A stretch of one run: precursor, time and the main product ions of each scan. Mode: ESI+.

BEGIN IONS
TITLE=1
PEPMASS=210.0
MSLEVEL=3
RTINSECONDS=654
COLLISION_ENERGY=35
192.0 100
164.1 62
110.0 22
137.9 7
END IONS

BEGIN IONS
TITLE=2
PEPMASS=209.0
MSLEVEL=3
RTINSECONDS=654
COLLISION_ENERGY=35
180.0 100
181.1 21
192.0 16
109.9 8
154.0 5
152.0 3
END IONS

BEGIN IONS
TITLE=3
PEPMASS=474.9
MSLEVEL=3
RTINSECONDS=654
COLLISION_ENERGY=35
339.1 100
407.0 80
429.0 4
END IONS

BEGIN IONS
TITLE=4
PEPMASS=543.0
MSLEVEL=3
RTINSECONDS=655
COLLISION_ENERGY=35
407.0 100
497.0 16
474.9 16
339.1 11
END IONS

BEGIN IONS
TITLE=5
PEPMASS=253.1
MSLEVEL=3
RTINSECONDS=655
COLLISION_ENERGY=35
146.0 100
235.9 88
225.1 47
172.0 39
207.0 38
208.1 37
209.1 37
151.9 34
180.0 23
196.0 21
210.0 20
170.9 18
224.0 17
145.1 15
192.1 14
173.0 9
226.1 9
176.1 6
183.0 6
182.0 5
112.8 5
186.3 4
END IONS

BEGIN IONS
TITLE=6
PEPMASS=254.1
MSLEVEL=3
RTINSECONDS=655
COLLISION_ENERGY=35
236.1 100
210.1 82
146.0 7
END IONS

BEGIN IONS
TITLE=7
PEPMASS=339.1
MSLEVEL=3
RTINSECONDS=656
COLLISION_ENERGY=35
271.1 100
END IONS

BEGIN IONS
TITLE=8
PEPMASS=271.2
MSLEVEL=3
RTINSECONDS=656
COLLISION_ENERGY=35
253.0 100
254.0 14
198.0 12
209.2 8
227.2 7
200.0 3
END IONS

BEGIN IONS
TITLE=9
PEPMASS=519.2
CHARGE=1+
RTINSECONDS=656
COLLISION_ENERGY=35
271.2 100
253.1 7
END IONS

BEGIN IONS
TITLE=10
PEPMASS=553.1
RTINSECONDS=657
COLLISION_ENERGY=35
373.1 100
535.1 47
271.1 44
391.1 36
493.2 31
519.3 28
433.0 9
463.2 7
439.7 4
517.3 4
253.2 3
475.1 3
END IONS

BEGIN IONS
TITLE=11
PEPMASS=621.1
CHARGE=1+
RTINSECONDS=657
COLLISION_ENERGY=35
552.9 100
530.8 84
587.0 77
441.0 75
592.0 60
598.2 58
561.1 57
584.8 54
413.1 51
574.9 46
591.0 35
435.1 34
587.7 31
603.0 29
583.5 27
560.0 24
612.7 21
337.4 21
548.8 21
604.0 20
439.3 17
555.3 16
END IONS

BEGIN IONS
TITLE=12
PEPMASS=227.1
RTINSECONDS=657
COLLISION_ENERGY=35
210.0 100
209.1 32
158.9 19
180.1 11
137.9 8
156.0 7
110.0 6
END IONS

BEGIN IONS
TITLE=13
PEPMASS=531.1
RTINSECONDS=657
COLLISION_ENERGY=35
249.1 100
513.2 58
424.9 55
305.0 41
484.8 37
470.9 34
271.1 24
463.0 15
291.1 11
495.2 9
411.0 7
407.1 6
394.9 6
287.1 3
END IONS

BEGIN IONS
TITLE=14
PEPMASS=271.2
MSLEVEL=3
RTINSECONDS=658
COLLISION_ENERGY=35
253.1 100
254.1 33
198.0 16
227.1 12
200.1 5
207.2 4
END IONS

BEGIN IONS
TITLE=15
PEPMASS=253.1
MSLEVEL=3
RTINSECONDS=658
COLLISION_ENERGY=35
225.1 100
146.1 61
180.1 56
152.0 45
191.9 41
209.2 36
208.2 32
236.1 30
113.0 25
196.2 23
207.1 21
235.2 16
210.0 15
172.0 13
205.6 12
173.3 11
182.2 9
183.0 6
226.0 5
END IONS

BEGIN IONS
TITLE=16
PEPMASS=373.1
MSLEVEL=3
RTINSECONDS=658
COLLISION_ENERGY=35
164.9 100
253.1 9
END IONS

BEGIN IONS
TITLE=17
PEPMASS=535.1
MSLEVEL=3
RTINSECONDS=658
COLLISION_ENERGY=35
271.1 100
475.2 55
445.1 42
391.2 32
517.1 20
415.1 14
373.1 11
313.2 11
433.3 10
253.1 9
457.2 4
504.9 3
END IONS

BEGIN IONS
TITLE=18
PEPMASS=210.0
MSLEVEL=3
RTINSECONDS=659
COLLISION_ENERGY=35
192.0 100
164.0 65
110.0 22
138.0 5
END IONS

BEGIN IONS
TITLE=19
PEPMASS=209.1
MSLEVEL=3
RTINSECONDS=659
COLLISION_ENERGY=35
180.0 100
192.0 30
181.1 24
110.0 14
152.0 8
END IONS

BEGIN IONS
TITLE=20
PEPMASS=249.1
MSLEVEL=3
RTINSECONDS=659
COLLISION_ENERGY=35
232.1 100
112.0 84
178.0 17
160.0 12
225.1 5
132.0 5
220.0 5
END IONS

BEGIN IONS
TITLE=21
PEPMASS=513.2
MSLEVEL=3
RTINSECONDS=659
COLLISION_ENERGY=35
291.2 100
495.2 40
271.1 11
477.3 8
313.2 6
287.0 5
415.4 4
END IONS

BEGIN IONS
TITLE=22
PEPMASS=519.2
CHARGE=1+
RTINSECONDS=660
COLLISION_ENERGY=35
271.1 100
253.1 7
END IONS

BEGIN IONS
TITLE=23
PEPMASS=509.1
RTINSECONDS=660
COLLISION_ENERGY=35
249.1 100
440.3 10
449.3 7
283.1 7
491.1 7
END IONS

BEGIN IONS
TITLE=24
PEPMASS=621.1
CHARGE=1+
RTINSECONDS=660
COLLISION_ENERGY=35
598.0 100
553.0 69
602.9 62
530.8 50
575.0 37
561.3 33
591.9 26
549.0 26
586.8 17
604.0 17
564.6 11
500.5 10
413.2 10
398.9 9
550.1 7
573.2 7
570.9 7
431.0 6
470.5 6
518.6 5
476.9 5
562.8 4
END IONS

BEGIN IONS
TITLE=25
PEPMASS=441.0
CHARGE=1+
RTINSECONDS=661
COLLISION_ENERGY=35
395.0 100
272.2 4
271.1 4
END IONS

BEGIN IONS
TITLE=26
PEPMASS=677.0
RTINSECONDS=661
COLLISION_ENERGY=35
510.8 100
570.9 97
631.0 82
570.3 32
654.2 29
646.2 17
616.7 16
540.9 15
630.4 13
543.0 11
519.3 9
574.8 9
609.2 8
558.3 7
555.9 6
641.3 6
659.2 6
450.5 5
604.8 4
553.3 4
607.7 4
603.6 4
END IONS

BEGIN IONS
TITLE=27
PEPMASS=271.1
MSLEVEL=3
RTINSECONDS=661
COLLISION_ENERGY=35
253.0 100
254.1 29
198.0 17
227.2 12
200.0 6
END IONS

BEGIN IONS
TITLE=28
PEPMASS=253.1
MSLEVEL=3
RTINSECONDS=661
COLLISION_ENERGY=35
145.9 100
152.0 81
172.1 50
236.0 42
170.9 35
170.0 32
209.1 25
227.1 21
159.0 17
165.8 17
210.0 14
207.3 13
235.1 9
225.1 8
143.1 4
END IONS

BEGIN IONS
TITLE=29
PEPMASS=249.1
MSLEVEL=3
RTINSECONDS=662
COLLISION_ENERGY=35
112.0 100
232.1 82
159.9 19
178.1 13
END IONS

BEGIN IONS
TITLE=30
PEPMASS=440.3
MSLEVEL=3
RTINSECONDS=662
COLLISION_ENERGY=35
272.1 100
271.2 27
273.2 4
END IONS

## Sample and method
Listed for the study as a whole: food metagenome, blank sample
Mass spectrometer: LTQ-FT (Thermo Fisher Scientific)
Run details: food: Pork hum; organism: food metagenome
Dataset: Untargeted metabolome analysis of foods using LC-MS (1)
